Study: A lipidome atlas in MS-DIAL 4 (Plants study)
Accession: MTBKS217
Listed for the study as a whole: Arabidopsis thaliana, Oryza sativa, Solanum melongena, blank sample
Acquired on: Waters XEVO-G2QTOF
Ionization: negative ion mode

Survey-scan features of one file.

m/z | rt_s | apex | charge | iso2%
1058.722 | 377 | 9.6e2 | 1 | -
693.453 | 377 | 7.2e2 | - | -
944.740 | 378 | 5.3e3 | 1 | 24
961.728 | 378 | 2.2e3 | 1 | 22
934.711 | 378 | 4.5e3 | 1 | 67
593.552 | 378 | 1.8e3 | 1 | 12
840.651 | 378 | 9.1e2 | 1 | -
944.735 | 378 | 7.1e3 | 1 | 18
100.934 | 378 | 3.6e3 | - | -
178.842 | 378 | 2.9e3 | - | -
1442.921 | 378 | 8.3e2 | 1 | -
938.537 | 379 | 2.2e3 | 1 | -
176.844 | 379 | 2.1e3 | - | -
885.682 | 379 | 1.8e3 | 1 | -
937.530 | 380 | 2.3e3 | - | -
180.840 | 380 | 1.8e3 | - | -
951.508 | 380 | 7.9e2 | - | -
869.559 | 380 | 6.2e3 | 1 | -
1441.911 | 380 | 1.6e3 | 1 | -
612.292 | 381 | 9.8e2 | - | -
487.429 | 381 | 9.6e2 | 1 | -
614.289 | 382 | 9.0e2 | - | -
451.451 | 383 | 1.7e4 | 1 | 5
531.477 | 383 | 4.3e3 | 1 | 13
497.458 | 383 | 1.2e3 | 1 | -
1057.756 | 383 | 1.2e3 | 1 | -
195.812 | 383 | 7.1e2 | - | -
599.505 | 383 | 1.4e3 | - | -
573.488 | 383 | 1.4e3 | 1 | -
523.512 | 384 | 8.5e2 | - | -
585.489 | 384 | 8.1e2 | - | -
523.505 | 385 | 7.8e2 | 1 | -
1083.775 | 387 | 7.1e2 | - | -
768.673 | 388 | 8.0e2 | - | -
852.642 | 389 | 1.8e3 | - | -
730.631 | 389 | 1.0e3 | 1 | -
729.639 | 389 | 9.9e2 | - | -
769.675 | 389 | 7.4e2 | - | -
738.662 | 389 | 4.9e3 | 1 | 14
755.650 | 389 | 1.6e3 | 1 | -
